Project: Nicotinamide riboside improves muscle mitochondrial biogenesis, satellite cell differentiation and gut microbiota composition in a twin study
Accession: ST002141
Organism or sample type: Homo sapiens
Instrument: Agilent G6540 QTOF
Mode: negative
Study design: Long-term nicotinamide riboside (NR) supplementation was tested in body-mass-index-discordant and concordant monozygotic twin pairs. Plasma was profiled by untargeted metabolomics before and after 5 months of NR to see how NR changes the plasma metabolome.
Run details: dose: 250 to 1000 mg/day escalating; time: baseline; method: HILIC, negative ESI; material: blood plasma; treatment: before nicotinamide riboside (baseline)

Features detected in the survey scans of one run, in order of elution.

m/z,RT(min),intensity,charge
312.988,2.23,9.4e2,-
344.982,2.24,1.1e3,-
549.000,2.24,9.7e2,-
576.997,2.24,8.8e2,-
424.991,2.25,1.2e3,-
602.993,2.25,9.3e2,-
765.008,2.25,8.8e2,-
586.998,2.26,1.1e3,-
458.998,2.26,1.1e3,-
382.996,2.26,9.9e2,-
508.994,2.26,9.4e2,-
460.996,2.26,9.1e2,-
698.989,2.26,9.0e2,-
597.001,2.26,8.5e2,-
396.994,2.27,1.2e3,-
556.995,2.27,8.8e2,-
779.001,2.27,8.8e2,-
674.999,2.27,8.7e2,-
570.999,2.27,8.4e2,-
771.004,2.27,8.3e2,-
352.993,2.27,8.2e2,-
400.991,2.28,1.2e3,-
649.005,2.28,1.1e3,-
448.998,2.28,1.1e3,-
809.010,2.28,8.3e2,-
272.996,2.29,9.4e2,-
784.999,2.29,8.8e2,-
436.997,2.30,1.3e3,-
356.992,2.30,1.3e3,-
262.992,2.30,9.8e2,-
611.000,2.30,8.8e2,-
332.994,2.30,8.4e2,-
670.999,2.30,8.3e2,-
466.998,2.31,1.1e3,-
298.996,2.31,9.6e2,-
789.006,2.31,8.2e2,-
378.996,2.32,1.1e3,-
446.998,2.32,8.9e2,-
316.993,2.32,8.7e2,-
555.007,2.32,8.6e2,-
727.005,2.32,8.5e2,-
702.995,2.32,8.4e2,-
442.999,2.32,8.3e2,-
396.992,2.33,1.2e3,-
614.998,2.33,1.0e3,-
392.993,2.33,1.0e3,-
414.995,2.33,1.0e3,-
236.980,2.33,1.0e3,-
833.009,2.33,8.5e2,-
512.998,2.34,1.1e3,-
226.997,2.34,9.8e2,-
663.000,2.34,9.4e2,-
831.004,2.34,9.3e2,-
661.007,2.34,9.2e2,-
362.989,2.35,9.8e2,-
638.998,2.35,8.7e2,-
709.008,2.35,8.6e2,-
793.016,2.35,8.5e2,-
524.996,2.35,8.3e2,-
384.993,2.36,9.5e2,-
248.960,2.36,9.0e2,-
589.002,2.36,8.6e2,-
630.999,2.36,8.5e2,-
341.001,2.37,1.3e3,-
544.998,2.37,1.2e3,-
183.015,2.37,1.1e3,-
274.992,2.37,1.1e3,-
542.997,2.37,1.1e3,-
426.987,2.37,1.1e3,-
432.993,2.37,9.6e2,-
462.994,2.37,9.2e2,-
336.989,2.37,9.0e2,-
711.006,2.37,8.6e2,-
552.994,2.37,8.4e2,-
735.002,2.37,8.3e2,-
484.995,2.38,1.2e3,-
468.990,2.38,1.1e3,-
676.997,2.38,8.5e2,-
764.999,2.38,8.4e2,-
294.987,2.39,1.2e3,-
505.002,2.39,1.1e3,-
416.995,2.39,9.7e2,-
606.998,2.39,9.4e2,-
415.002,2.39,9.0e2,-
719.005,2.39,8.9e2,-
563.007,2.40,9.5e2,-
762.998,2.40,9.3e2,-
514.995,2.40,8.7e2,-
454.999,2.41,1.0e3,-
627.004,2.41,8.5e2,-
480.992,2.41,8.5e2,-
565.003,2.42,9.8e2,-
388.989,2.42,9.2e2,-
550.991,2.42,8.9e2,-
440.999,2.43,1.1e3,-
438.994,2.43,1.0e3,-
639.003,2.43,9.5e2,-
622.997,2.43,8.5e2,-
700.999,2.44,9.8e2,-
578.997,2.45,9.8e2,-
400.998,2.45,9.3e2,-
532.994,2.45,8.4e2,-
300.993,2.46,1.1e3,-
520.991,2.46,1.1e3,-
180.989,2.46,1.0e3,-
474.989,2.46,8.8e2,-
436.991,2.46,8.7e2,-
911.004,2.46,8.5e2,-
318.990,2.47,1.3e3,-
580.997,2.47,1.0e3,-
588.993,2.47,9.9e2,-
404.993,2.47,9.3e2,-
350.995,2.48,1.2e3,-
524.997,2.48,1.1e3,-
558.997,2.48,1.1e3,-
518.997,2.48,1.1e3,-
464.998,2.48,1.1e3,-
392.988,2.48,1.1e3,-
511.000,2.48,1.0e3,-
668.996,2.48,1.0e3,-
118.993,2.48,1.0e3,-
548.992,2.48,9.6e2,-
797.004,2.48,9.6e2,-
617.001,2.48,9.3e2,-
614.998,2.49,1.1e3,-
334.995,2.49,1.0e3,-
554.996,2.49,1.0e3,-
693.002,2.49,8.7e2,-
751.008,2.49,8.7e2,-
805.006,2.49,8.3e2,-
516.998,2.50,1.2e3,-
537.007,2.50,1.2e3,-
332.996,2.50,1.2e3,-
400.992,2.50,1.2e3,-
546.999,2.50,1.1e3,-
201.036,2.50,1.1e3,-
532.999,2.50,1.1e3,-
526.998,2.50,1.0e3,-
448.996,2.50,1.0e3,-
432.997,2.50,1.0e3,-
576.997,2.50,9.8e2,-
602.997,2.50,9.6e2,-
737.000,2.50,9.6e2,-
649.001,2.50,8.9e2,-
651.006,2.50,8.8e2,-
590.998,2.50,8.7e2,-
777.003,2.50,8.3e2,-
875.017,2.50,8.3e2,-
406.994,2.51,1.1e3,-
636.996,2.51,1.0e3,-
338.997,2.51,1.0e3,-
505.003,2.51,1.0e3,-
633.000,2.51,1.0e3,-
394.988,2.51,1.0e3,-
605.000,2.51,9.8e2,-
743.005,2.51,9.8e2,-
500.998,2.51,9.3e2,-
707.000,2.51,8.9e2,-
256.990,2.51,8.9e2,-
414.995,2.51,8.7e2,-
705.000,2.51,8.5e2,-
696.997,2.51,8.4e2,-
506.993,2.52,1.1e3,-
318.987,2.52,1.1e3,-
396.997,2.52,1.1e3,-
552.998,2.52,1.1e3,-
595.001,2.52,1.1e3,-
835.007,2.52,1.1e3,-
711.003,2.52,1.0e3,-
296.998,2.52,1.0e3,-
370.995,2.52,9.8e2,-
689.006,2.52,9.8e2,-
620.998,2.52,9.6e2,-
713.004,2.52,9.5e2,-
609.000,2.52,9.4e2,-
724.999,2.52,9.1e2,-
683.001,2.52,9.0e2,-
807.016,2.52,9.0e2,-
426.984,2.52,8.7e2,-
779.009,2.52,8.2e2,-
368.990,2.53,1.2e3,-
388.995,2.53,1.1e3,-
650.998,2.53,1.1e3,-
472.997,2.53,1.1e3,-
402.993,2.53,1.0e3,-
450.992,2.53,1.0e3,-
629.002,2.53,9.7e2,-
495.000,2.53,8.8e2,-
785.005,2.53,8.2e2,-
316.989,2.53,8.2e2,-
659.001,2.54,1.0e3,-
644.998,2.54,1.0e3,-
476.994,2.54,9.4e2,-
677.005,2.54,9.3e2,-
703.005,2.54,9.3e2,-
446.995,2.54,9.0e2,-
544.999,2.54,8.9e2,-
454.994,2.54,8.8e2,-
722.999,2.54,8.4e2,-
314.992,2.56,1.2e3,-
619.000,2.56,1.0e3,-
572.997,2.56,1.0e3,1
799.000,2.56,1.0e3,-
455.001,2.56,1.0e3,-
492.998,2.56,1.0e3,-
560.996,2.56,9.7e2,-
531.001,2.56,9.7e2,-
570.996,2.56,9.6e2,-
634.998,2.56,9.0e2,-
386.991,2.57,1.2e3,-
430.995,2.57,9.9e2,-
638.992,2.57,9.3e2,-
625.001,2.57,8.8e2,-
500.993,2.58,1.1e3,-
394.991,2.58,1.0e3,-
346.991,2.58,9.4e2,-
396.992,2.59,1.2e3,-
502.995,2.59,1.1e3,-
352.989,2.59,1.1e3,-
747.003,2.59,9.5e2,-
727.000,2.59,9.5e2,-
302.989,2.59,8.5e2,-
534.997,2.60,1.3e3,-
342.030,2.60,1.0e3,-
290.988,2.60,9.6e2,-
415.001,2.60,9.4e2,-
442.994,2.60,8.2e2,-
565.000,2.61,1.1e3,-
314.997,2.61,1.1e3,-
623.006,2.61,1.1e3,-
474.987,2.62,9.5e2,-
566.994,2.62,9.2e2,-
880.999,2.62,9.0e2,-
543.005,2.62,8.7e2,-
574.995,2.62,8.5e2,-
448.992,2.63,1.0e3,-
829.004,2.63,8.8e2,-
488.992,2.64,1.1e3,-
630.993,2.64,8.6e2,-
330.999,2.64,8.4e2,-
386.992,2.65,1.2e3,-
438.997,2.65,1.1e3,-
458.995,2.65,1.1e3,-
426.992,2.65,1.1e3,-
652.998,2.65,9.3e2,-
710.995,2.65,8.5e2,-
690.998,2.65,8.3e2,-
554.989,2.65,8.2e2,-
306.998,2.66,1.1e3,-
322.996,2.66,1.0e3,-
342.989,2.66,8.5e2,-
549.001,2.67,1.2e3,-
582.997,2.67,1.1e3,-
384.993,2.67,1.0e3,-
346.995,2.67,9.8e2,-
294.989,2.67,8.7e2,-
510.992,2.67,8.4e2,-
536.997,2.68,1.1e3,-
423.004,2.68,9.9e2,-
469.000,2.68,8.4e2,-
312.990,2.69,8.7e2,-
660.993,2.69,8.4e2,-
486.997,2.70,1.1e3,-
498.999,2.70,1.0e3,-
352.991,2.70,1.0e3,-
570.994,2.70,9.7e2,-
666.999,2.70,9.6e2,-
590.991,2.70,9.2e2,-
508.997,2.70,9.2e2,-
389.001,2.70,8.8e2,-
318.984,2.71,1.3e3,-
731.002,2.71,8.9e2,-
472.998,2.71,8.7e2,-
642.999,2.71,8.7e2,-
250.994,2.72,1.1e3,-
564.995,2.72,1.0e3,-
717.000,2.72,8.3e2,-
594.995,2.73,9.7e2,-
843.003,2.73,8.2e2,-
376.990,2.74,1.2e3,-
396.995,2.74,1.1e3,-
480.996,2.74,1.1e3,-
552.997,2.74,1.0e3,-
394.990,2.74,1.0e3,-
495.000,2.74,9.1e2,-
715.001,2.74,8.5e2,-
464.996,2.75,1.2e3,-
699.001,2.75,1.0e3,-
633.003,2.75,9.3e2,-
298.997,2.75,9.3e2,-
388.994,2.75,9.1e2,-
416.995,2.75,8.7e2,-
411.001,2.75,8.2e2,-
470.995,2.76,1.1e3,-
819.000,2.76,9.4e2,-
813.003,2.76,8.5e2,-
660.999,2.76,8.3e2,-
484.996,2.77,1.1e3,-
420.994,2.77,1.1e3,-
476.994,2.77,1.1e3,-
507.002,2.77,1.0e3,-
390.994,2.77,1.0e3,-
466.998,2.77,9.4e2,-
676.999,2.77,8.8e2,-
378.992,2.77,8.3e2,-
366.998,2.78,9.7e2,-
542.995,2.78,9.6e2,-
484.992,2.78,8.5e2,-
619.004,2.79,1.1e3,-
584.998,2.79,1.0e3,-
350.996,2.79,1.0e3,-
306.993,2.79,1.0e3,-
687.002,2.79,9.6e2,-
403.000,2.79,8.8e2,-
669.001,2.79,8.6e2,-
422.995,2.80,1.2e3,-
432.994,2.80,1.1e3,-
691.002,2.80,8.9e2,-
600.989,2.80,8.8e2,-
647.004,2.80,8.4e2,-
298.995,2.81,1.0e3,-
635.000,2.81,9.5e2,-
579.001,2.81,8.9e2,-
787.000,2.81,8.6e2,-
532.995,2.81,8.5e2,-
547.004,2.81,8.3e2,-
388.999,2.81,8.2e2,-
488.999,2.82,1.0e3,-
592.997,2.82,9.6e2,-
396.991,2.82,9.4e2,-
436.992,2.82,9.4e2,-
398.995,2.82,8.7e2,-
800.998,2.82,8.2e2,-
554.996,2.83,9.0e2,-
294.986,2.84,1.3e3,-
314.991,2.84,1.2e3,-
272.995,2.84,8.6e2,-
1033.993,2.84,8.5e2,-
468.992,2.84,8.3e2,-
889.003,2.84,8.3e2,-
656.997,2.84,8.3e2,-
391.000,2.85,1.3e3,-
274.992,2.85,1.1e3,-
342.993,2.85,1.1e3,-
550.998,2.85,1.0e3,-
474.995,2.85,1.0e3,-
581.001,2.85,1.0e3,-
537.004,2.85,9.3e2,-
565.002,2.85,8.8e2,-
622.991,2.85,8.3e2,-
614.993,2.86,1.1e3,-
456.996,2.86,1.0e3,-
606.999,2.86,1.0e3,-
587.002,2.86,9.9e2,-
675.001,2.86,9.8e2,-
548.994,2.86,9.7e2,-
631.001,2.86,9.3e2,-
404.990,2.86,9.1e2,-
378.998,2.86,8.6e2,-
540.996,2.87,1.0e3,-
259.000,2.87,9.8e2,-
414.996,2.87,9.2e2,-
664.997,2.87,8.9e2,-
262.993,2.87,8.6e2,-
729.003,2.87,8.5e2,-
508.987,2.87,8.4e2,-
576.995,2.87,8.2e2,-
430.997,2.87,8.2e2,-
424.991,2.88,1.1e3,-
428.996,2.88,9.8e2,-
672.997,2.88,9.1e2,-
627.001,2.88,8.9e2,-
506.992,2.88,8.6e2,-
476.987,2.89,1.1e3,-
697.005,2.89,1.0e3,-
402.996,2.89,1.0e3,-
632.997,2.89,1.0e3,-
364.994,2.89,8.9e2,-
795.003,2.89,8.3e2,-
418.992,2.90,1.2e3,-
601.000,2.90,1.1e3,-
248.962,2.90,1.0e3,-
434.999,2.90,1.0e3,-
488.987,2.90,1.0e3,-
400.995,2.90,9.2e2,-
695.000,2.90,9.2e2,-
478.997,2.90,8.8e2,-
705.001,2.90,8.8e2,-
406.992,2.91,1.2e3,-
610.998,2.91,9.7e2,-
372.998,2.91,9.6e2,-
436.998,2.91,9.4e2,-
439.001,2.91,9.4e2,-
643.000,2.91,9.3e2,-
785.006,2.91,8.5e2,-
891.010,2.91,8.4e2,-
661.002,2.91,8.4e2,-
426.991,2.92,8.9e2,-
478.990,2.92,8.5e2,-
514.998,2.93,1.1e3,-
